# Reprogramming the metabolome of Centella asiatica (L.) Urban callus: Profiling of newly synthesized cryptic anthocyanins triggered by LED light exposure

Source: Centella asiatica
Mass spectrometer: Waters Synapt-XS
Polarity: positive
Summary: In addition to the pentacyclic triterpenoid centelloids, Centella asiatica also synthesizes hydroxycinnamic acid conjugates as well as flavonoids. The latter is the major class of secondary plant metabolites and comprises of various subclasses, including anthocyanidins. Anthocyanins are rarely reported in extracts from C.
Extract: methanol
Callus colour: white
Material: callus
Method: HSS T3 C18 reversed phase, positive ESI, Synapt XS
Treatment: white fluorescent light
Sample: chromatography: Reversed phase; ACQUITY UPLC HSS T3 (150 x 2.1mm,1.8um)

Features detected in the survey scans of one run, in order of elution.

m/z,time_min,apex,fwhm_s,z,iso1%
194.132,3.48,3.0e2,8,-,-
261.145,3.48,2.7e2,3,-,-
280.118,3.49,2.7e2,9,-,-
224.145,3.50,2.7e2,10,-,-
392.181,3.51,6.6e2,4,1,21
454.225,3.51,4.6e2,4,-,-
171.162,3.52,2.5e2,14,-,-
191.008,3.52,2.4e2,3,-,-
339.151,3.52,6.6e2,3,-,-
392.177,3.52,5.4e2,5,-,-
354.313,3.52,2.6e2,5,-,-
203.155,3.53,5.0e2,7,-,-
357.185,3.53,3.3e2,4,-,-
207.121,3.54,2.9e2,2,-,-
454.229,3.54,5.8e2,4,-,-
158.015,3.55,3.1e2,42,-,-
304.131,3.56,2.4e2,2,-,-
246.147,3.56,3.6e2,3,-,-
329.212,3.57,4.8e2,2,1,31
453.238,3.57,2.5e2,3,-,-
180.163,3.58,2.8e2,5,-,-
159.105,3.59,4.1e2,7,-,-
246.142,3.59,3.0e2,3,-,-
144.092,3.59,7.1e2,3,-,-
170.073,3.59,5.3e2,6,-,-
559.243,3.59,2.6e2,2,1,44
146.072,3.60,4.3e2,6,-,-
280.117,3.60,2.3e2,4,-,-
197.144,3.61,6.5e2,8,-,-
545.266,3.62,7.2e2,9,-,-
362.144,3.62,4.0e2,3,-,-
207.119,3.62,2.4e2,4,-,-
559.235,3.62,2.3e2,8,-,-
322.146,3.64,3.5e2,4,-,-
340.154,3.64,2.6e2,2,-,-
216.159,3.64,6.6e2,8,-,-
383.070,3.64,2.6e2,2,-,-
285.116,3.65,2.9e2,1,-,-
181.103,3.65,2.7e2,1,-,-
163.052,3.65,6.4e2,19,-,-
409.163,3.66,3.2e2,5,-,-
285.120,3.67,3.4e2,1,-,-
230.085,3.67,2.3e2,5,-,-
329.208,3.67,3.0e2,6,-,-
181.101,3.69,4.6e2,5,-,-
247.130,3.69,5.4e2,3,-,-
358.186,3.70,3.6e2,3,-,-
209.570,3.70,3.2e2,5,-,-
358.128,3.70,2.8e2,1,-,-
281.118,3.70,2.3e2,2,-,-
730.214,3.72,2.3e2,5,-,-
322.146,3.72,6.6e2,16,-,-
358.183,3.72,3.2e2,2,-,-
230.086,3.72,2.9e2,6,-,-
213.139,3.72,2.4e2,3,-,-
285.120,3.73,4.3e2,3,-,-
367.086,3.73,2.7e2,2,-,-
354.309,3.73,2.4e2,5,-,-
199.112,3.73,3.6e2,14,-,-
311.145,3.73,2.8e2,5,-,-
363.136,3.73,2.7e2,5,-,-
701.263,3.74,3.1e2,6,1,25
311.150,3.74,2.8e2,2,-,-
721.220,3.75,2.4e2,2,-,-
400.211,3.76,6.2e2,9,-,-
677.300,3.76,3.4e2,7,-,-
189.053,3.76,2.8e2,4,-,-
358.128,3.76,2.4e2,5,-,-
378.119,3.77,3.0e2,5,-,-
200.003,3.77,2.6e2,4,-,-
158.973,3.78,3.2e2,38,-,-
266.135,3.78,4.7e2,5,-,-
544.254,3.78,3.5e2,1,-,-
213.056,3.78,3.2e2,11,-,-
701.282,3.79,2.4e2,4,-,-
176.089,3.79,3.5e2,5,-,-
171.165,3.80,2.4e2,5,-,-
211.125,3.80,3.3e2,7,-,-
340.158,3.82,4.8e2,11,-,-
215.153,3.83,2.8e2,4,-,-
400.212,3.83,6.8e2,8,-,-
730.218,3.83,2.6e2,7,-,-
721.219,3.83,2.4e2,3,-,-
224.146,3.84,3.8e2,23,-,-
730.235,3.84,2.4e2,3,-,-
247.126,3.84,2.3e2,2,-,-
285.120,3.85,5.2e2,6,-,-
358.188,3.85,4.2e2,9,-,-
340.158,3.85,5.6e2,4,-,-
209.570,3.85,3.0e2,9,-,-
677.295,3.85,2.7e2,3,-,-
379.115,3.85,2.4e2,5,-,-
721.228,3.86,2.6e2,4,-,-
213.053,3.87,3.1e2,3,-,-
305.137,3.87,2.5e2,4,-,-
181.100,3.87,4.9e2,12,-,-
230.086,3.87,3.7e2,4,-,-
213.057,3.87,3.4e2,2,-,-
677.331,3.87,2.9e2,3,-,-
423.209,3.87,2.8e2,8,-,-
